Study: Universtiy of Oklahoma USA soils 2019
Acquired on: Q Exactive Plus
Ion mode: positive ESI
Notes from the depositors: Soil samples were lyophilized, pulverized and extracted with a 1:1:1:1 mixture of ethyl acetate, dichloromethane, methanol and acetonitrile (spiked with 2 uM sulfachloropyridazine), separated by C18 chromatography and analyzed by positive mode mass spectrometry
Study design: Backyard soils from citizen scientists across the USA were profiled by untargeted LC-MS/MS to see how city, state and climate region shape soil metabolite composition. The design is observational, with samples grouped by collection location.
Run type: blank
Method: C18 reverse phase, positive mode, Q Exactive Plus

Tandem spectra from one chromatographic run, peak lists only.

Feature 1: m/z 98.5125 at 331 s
strong (>30%): 56.9655

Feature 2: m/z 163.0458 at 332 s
strong (>30%): 140.0297 163.0456
medium (5-30%): 80.9456 84.9600 116.9663 122.0191 138.0340 139.9819
weak (<5%): 105.0337

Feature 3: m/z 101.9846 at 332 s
strong (>30%): 56.9655 79.0184
medium (5-30%): 70.0131 88.0235

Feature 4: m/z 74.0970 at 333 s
strong (>30%): 74.0969
medium (5-30%): 56.0502
weak (<5%): 57.0341 57.0705

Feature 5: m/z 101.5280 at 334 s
strong (>30%): 56.9655 79.0183
medium (5-30%): 70.0131 88.0235

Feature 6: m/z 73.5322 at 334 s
strong (>30%): 56.0502 57.0342
medium (5-30%): 53.8103 56.3018 68.3197 70.9485

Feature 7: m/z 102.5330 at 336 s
strong (>30%): 56.9655 79.0183
medium (5-30%): 70.0130 88.0236

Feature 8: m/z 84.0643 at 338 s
strong (>30%): 56.0502
medium (5-30%): 67.0550

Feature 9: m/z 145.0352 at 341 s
strong (>30%): 122.0192
medium (5-30%): 78.9975 97.0079 121.9662 145.0350
weak (<5%): 62.9297 104.0088

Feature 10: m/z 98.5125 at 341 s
strong (>30%): 56.9655

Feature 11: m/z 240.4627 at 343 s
strong (>30%): 84.9600 199.9967 205.9384
medium (5-30%): 56.9656 102.9699 176.9801 218.0071
weak (<5%): 223.0114

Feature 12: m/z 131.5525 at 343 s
strong (>30%): 86.0968 99.0035 122.0193
medium (5-30%): 97.0079
weak (<5%): 69.0705 78.9976 80.9930

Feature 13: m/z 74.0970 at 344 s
strong (>30%): 74.0969
medium (5-30%): 56.0502 57.0342
weak (<5%): 57.0705

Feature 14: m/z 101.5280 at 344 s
strong (>30%): 56.9655 79.0183
medium (5-30%): 70.0131 88.0235

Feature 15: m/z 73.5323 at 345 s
strong (>30%): 56.0501 57.0341
medium (5-30%): 67.5126 70.9411 70.9444 71.6338

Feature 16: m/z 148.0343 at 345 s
strong (>30%): 124.0149 125.0181
medium (5-30%): 97.0074 109.0082 122.0087

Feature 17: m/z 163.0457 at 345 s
strong (>30%): 140.0296 163.0456
medium (5-30%): 80.9456 84.9602 116.9663 138.0340 139.9819
weak (<5%): 122.0193

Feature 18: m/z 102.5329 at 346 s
strong (>30%): 56.9655 79.0183
medium (5-30%): 70.0131 88.0236

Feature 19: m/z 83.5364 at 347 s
strong (>30%): 56.0503
medium (5-30%): 71.8919 72.9495

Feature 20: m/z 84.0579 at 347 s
strong (>30%): 56.0502 84.0558

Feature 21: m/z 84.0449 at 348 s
strong (>30%): 84.0448
medium (5-30%): 56.0502

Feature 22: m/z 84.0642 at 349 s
strong (>30%): 56.0501
weak (<5%): 67.0547

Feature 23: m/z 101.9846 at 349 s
strong (>30%): 56.9654 79.0183
medium (5-30%): 70.0130 88.0235

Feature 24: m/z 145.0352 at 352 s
strong (>30%): 122.0192
medium (5-30%): 78.9976 97.0079 121.9662 145.0351
weak (<5%): 62.9296

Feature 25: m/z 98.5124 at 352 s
strong (>30%): 56.9654

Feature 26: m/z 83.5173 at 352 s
strong (>30%): 51.6657 54.5806 56.0501 65.3733

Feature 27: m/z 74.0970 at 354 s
strong (>30%): 74.0969
medium (5-30%): 56.0502
weak (<5%): 57.0342 57.0705

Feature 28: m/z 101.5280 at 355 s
strong (>30%): 56.9655 79.0183
medium (5-30%): 70.0131 88.0235

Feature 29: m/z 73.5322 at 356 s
strong (>30%): 56.0502
medium (5-30%): 50.1361 57.0342 71.0538

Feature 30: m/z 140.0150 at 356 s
strong (>30%): 74.0969
medium (5-30%): 56.9655 114.0889 116.9725
weak (<5%): 57.9353

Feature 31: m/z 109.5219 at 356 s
strong (>30%): 87.0044
medium (5-30%): 77.9991 96.0096
weak (<5%): 72.9376

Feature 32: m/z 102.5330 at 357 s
strong (>30%): 56.9655 79.0183
medium (5-30%): 70.0132 88.0234

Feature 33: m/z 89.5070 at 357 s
strong (>30%): 72.0813
medium (5-30%): 72.0450
weak (<5%): 70.0657

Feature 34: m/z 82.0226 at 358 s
strong (>30%): 56.9655
medium (5-30%): 58.5053 67.5104 67.8703 70.5947 72.1209
weak (<5%): 55.5487

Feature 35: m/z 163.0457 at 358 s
strong (>30%): 140.0296 163.0455
medium (5-30%): 84.9601 105.0336 116.9661 122.0195 138.0339 139.9820
weak (<5%): 80.9455

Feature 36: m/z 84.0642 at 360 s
strong (>30%): 56.0502
medium (5-30%): 70.8914

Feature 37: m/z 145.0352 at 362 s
strong (>30%): 122.0192
medium (5-30%): 62.9297 78.9976 97.0078 121.9661 145.0351

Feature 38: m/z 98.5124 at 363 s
strong (>30%): 56.9655

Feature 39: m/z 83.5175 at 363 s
strong (>30%): 56.0502 71.7919
medium (5-30%): 56.4197 75.5954

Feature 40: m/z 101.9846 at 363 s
strong (>30%): 56.9655 79.0184
medium (5-30%): 70.0130 88.0235

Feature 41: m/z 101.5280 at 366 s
strong (>30%): 56.9655 79.0183
medium (5-30%): 70.0131 88.0235
weak (<5%): 59.0610

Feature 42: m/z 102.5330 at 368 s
strong (>30%): 56.9655 79.0183
medium (5-30%): 70.0130 88.0234

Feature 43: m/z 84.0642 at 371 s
strong (>30%): 56.0502
weak (<5%): 67.0547

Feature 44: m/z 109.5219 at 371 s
strong (>30%): 87.0044
medium (5-30%): 77.9992 96.0096

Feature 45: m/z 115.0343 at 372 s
strong (>30%): 69.0705 70.0656
medium (5-30%): 72.9333 85.0975

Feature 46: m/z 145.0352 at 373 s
strong (>30%): 122.0193
medium (5-30%): 62.9297 78.9975 97.0079 104.0088 121.9662 145.0350

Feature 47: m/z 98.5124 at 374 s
strong (>30%): 56.9655

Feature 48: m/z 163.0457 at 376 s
strong (>30%): 140.0297 163.0457
medium (5-30%): 84.9602 105.0336 116.9661 122.0193 138.0341 139.9820

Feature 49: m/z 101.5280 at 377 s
strong (>30%): 56.9654 79.0183
medium (5-30%): 70.0131 88.0235
weak (<5%): 59.0610

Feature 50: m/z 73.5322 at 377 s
strong (>30%): 56.0502 57.0342 70.5475
medium (5-30%): 57.0706 65.6663 66.5516 67.3293

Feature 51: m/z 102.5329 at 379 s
strong (>30%): 56.9655 79.0183
medium (5-30%): 70.0131 88.0235
